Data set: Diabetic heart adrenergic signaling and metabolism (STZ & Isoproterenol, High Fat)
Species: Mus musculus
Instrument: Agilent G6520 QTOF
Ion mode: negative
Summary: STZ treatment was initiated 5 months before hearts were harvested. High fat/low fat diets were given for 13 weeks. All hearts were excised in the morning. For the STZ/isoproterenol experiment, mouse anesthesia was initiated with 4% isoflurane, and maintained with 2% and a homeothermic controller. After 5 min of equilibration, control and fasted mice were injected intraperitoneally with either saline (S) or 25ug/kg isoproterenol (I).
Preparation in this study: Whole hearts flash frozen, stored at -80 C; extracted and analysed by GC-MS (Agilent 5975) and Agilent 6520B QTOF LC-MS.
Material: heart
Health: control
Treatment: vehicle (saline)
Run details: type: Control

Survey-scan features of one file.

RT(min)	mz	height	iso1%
28.15	784.474	1.9e3	-
28.15	765.490	1.9e3	-
28.15	419.239	9.3e2	-
28.17	846.489	1.4e3	-
28.17	389.288	8.1e2	-
28.19	591.144	1.0e3	-
28.19	866.545	9.8e2	-
28.19	406.138	8.9e2	-
28.19	553.176	8.2e2	-
28.19	793.537	8.1e2	-
28.20	380.957	1.0e3	-
28.20	991.917	8.5e2	-
28.22	959.939	1.4e3	-
28.22	443.221	1.1e3	-
28.24	367.226	2.7e3	30
28.25	327.213	8.7e2	-
28.27	589.145	2.0e3	53
28.27	779.457	1.5e3	-
28.27	623.324	1.4e3	-
28.27	553.168	8.7e2	54
28.29	272.870	8.4e2	-
28.29	817.543	8.1e2	-
28.30	792.535	1.5e3	-
28.30	640.183	1.3e3	-
28.30	311.153	9.2e2	-
28.32	247.028	9.8e2	-
28.32	520.088	9.8e2	-
28.32	890.519	9.1e2	-
28.32	289.046	8.2e2	-
28.35	681.129	1.0e3	-
28.37	846.500	1.3e3	-
28.37	369.223	1.3e3	-
28.39	821.524	2.0e3	-
28.39	833.545	1.4e3	-
28.40	785.472	1.0e3	-
28.40	700.475	8.3e2	-
28.42	949.485	1.2e3	-
28.42	463.123	8.7e2	-
28.44	327.218	1.1e3	-
28.45	893.574	4.3e3	-
28.45	864.539	3.6e3	61
28.47	248.959	1.3e3	-
28.49	445.207	9.6e2	-
28.54	289.041	9.2e2	-
28.55	809.488	1.5e3	-
28.55	700.467	9.2e2	-
28.59	863.527	8.3e2	-
28.59	259.907	8.1e2	-
28.60	822.530	9.7e2	-
28.62	406.140	1.3e3	-
28.64	116.951	8.5e2	-
28.65	971.469	1.7e3	55
28.65	485.229	1.2e3	34
28.67	327.216	1.0e3	-
28.69	696.149	2.3e3	-
28.69	789.957	8.1e2	-
28.70	758.531	8.6e2	-
28.74	698.147	1.2e3	-
28.74	965.473	8.5e2	-
28.75	695.147	4.4e3	-
28.75	853.243	8.2e2	-
28.77	810.486	1.3e3	-
28.77	822.513	8.5e2	-
28.79	697.146	2.7e3	-
28.79	247.032	9.2e2	-
28.79	262.991	8.9e2	-
28.80	659.171	3.4e3	55
28.80	926.488	1.1e3	-
28.80	739.477	8.0e2	-
28.82	637.186	1.1e3	-
28.82	808.496	1.0e3	-
28.83	761.501	3.8e3	-
28.83	907.229	8.3e2	67
28.87	285.085	9.5e2	-
28.87	890.527	8.8e2	-
28.88	674.224	8.0e2	-
28.92	799.515	1.2e3	-
28.92	711.197	1.0e3	-
28.93	709.199	1.6e3	-
28.93	256.222	1.0e3	-
28.93	227.187	8.5e2	-
28.93	968.506	8.4e2	-
28.97	673.225	1.3e3	-
28.97	968.512	1.1e3	-
28.98	462.236	1.2e3	-
28.98	710.198	8.8e2	-
29.00	923.470	3.6e3	-
29.02	943.472	2.8e3	53
29.02	965.466	8.1e2	59
29.03	461.727	9.9e2	-
29.05	924.474	2.0e3	-
29.05	908.499	2.0e3	-
29.07	946.469	9.3e2	-
29.07	380.956	8.3e2	-
29.08	967.508	1.7e3	-
29.08	389.292	1.2e3	-
29.10	461.231	2.5e3	-
29.13	621.277	1.1e3	-
29.15	907.495	3.2e3	-
29.15	391.271	1.0e3	-
29.15	965.471	8.8e2	65
29.17	913.535	2.3e3	-
29.17	461.731	1.2e3	-
29.17	711.910	8.5e2	-
29.18	809.498	8.1e2	-
29.20	889.525	1.9e3	-
29.25	329.270	2.6e3	-
29.37	442.114	1.1e3	-
29.37	989.486	9.7e2	-
29.38	389.289	1.5e3	-
29.40	406.138	1.6e3	-
29.40	256.222	1.2e3	-
29.40	327.215	9.5e2	-
29.42	265.132	9.4e2	-
29.42	637.191	9.2e2	-
29.48	227.188	9.0e2	-
29.50	232.910	1.1e3	-
29.51	814.510	1.0e3	54
29.51	810.496	1.0e3	-
29.51	805.461	7.9e2	-
29.55	208.058	9.4e2	-
29.56	289.043	1.0e3	-
29.60	331.250	1.7e3	-
29.61	810.486	9.2e2	-
29.66	769.488	9.9e2	-
29.70	822.543	1.0e3	-
29.70	174.945	8.0e2	-
29.71	759.538	7.9e2	-
29.73	897.565	1.1e3	-
29.75	465.104	1.3e3	-
29.80	808.545	9.3e2	-
29.81	833.252	1.1e3	52
29.83	830.254	3.6e3	-
29.83	603.934	1.3e3	-
29.85	674.462	8.8e2	-
29.85	858.485	8.0e2	-
29.88	887.786	8.7e2	-
29.90	227.183	9.4e2	-
29.90	116.953	9.3e2	-
29.91	831.250	3.8e3	54
29.91	289.043	9.8e2	-
29.93	856.476	3.6e3	58
29.93	422.208	9.1e2	-
29.93	796.276	9.1e2	43
29.98	808.538	1.0e3	-
29.98	860.509	8.1e2	-
30.01	945.472	9.3e2	58
30.01	430.953	9.2e2	-
30.03	289.047	8.7e2	-
30.03	814.511	8.4e2	-
30.08	938.962	9.4e2	-
30.09	637.178	8.1e2	47
30.11	391.268	9.3e2	-
30.13	380.955	9.6e2	-
30.14	732.507	1.3e3	-
30.19	289.044	1.0e3	-
30.26	837.504	3.5e3	-
30.26	233.030	8.2e2	-
30.28	897.571	1.1e3	-
30.36	739.480	3.4e3	-
30.36	275.092	9.3e2	-
30.39	769.498	1.4e3	-
30.39	732.511	1.2e3	60
30.39	227.188	9.0e2	-
30.44	247.034	9.1e2	-
30.48	256.221	9.2e2	-
30.51	442.113	1.0e3	-
30.53	1121.978	8.6e2	-
30.56	732.500	1.2e3	-
30.58	770.501	1.3e3	54
30.59	779.473	9.1e2	-
30.61	327.216	1.9e3	-
30.61	309.205	9.0e2	-
30.64	889.522	9.1e2	-
30.68	407.137	8.8e2	-
30.68	391.269	8.7e2	-
30.73	766.500	2.1e3	-
30.76	406.139	2.2e3	-
30.76	211.067	1.7e3	-
30.79	479.155	8.0e2	44
30.81	732.505	1.5e3	-
30.84	741.490	9.3e2	-
30.91	768.498	2.9e3	-
30.92	793.543	1.7e3	-
30.94	804.444	1.6e3	67
30.94	893.572	1.4e3	-
30.96	866.540	1.0e3	-
30.96	280.223	9.1e2	-
30.97	407.136	9.4e2	-
30.99	716.488	8.9e2	-
31.02	673.453	2.4e3	-
31.02	830.461	1.4e3	-
31.04	198.942	1.2e3	-
31.04	316.864	8.0e2	-
31.06	120.029	9.1e2	-
31.07	792.541	3.2e3	-
31.07	674.457	1.3e3	-
31.07	285.083	1.0e3	-
31.07	1121.981	8.1e2	-
31.09	826.571	1.0e3	-
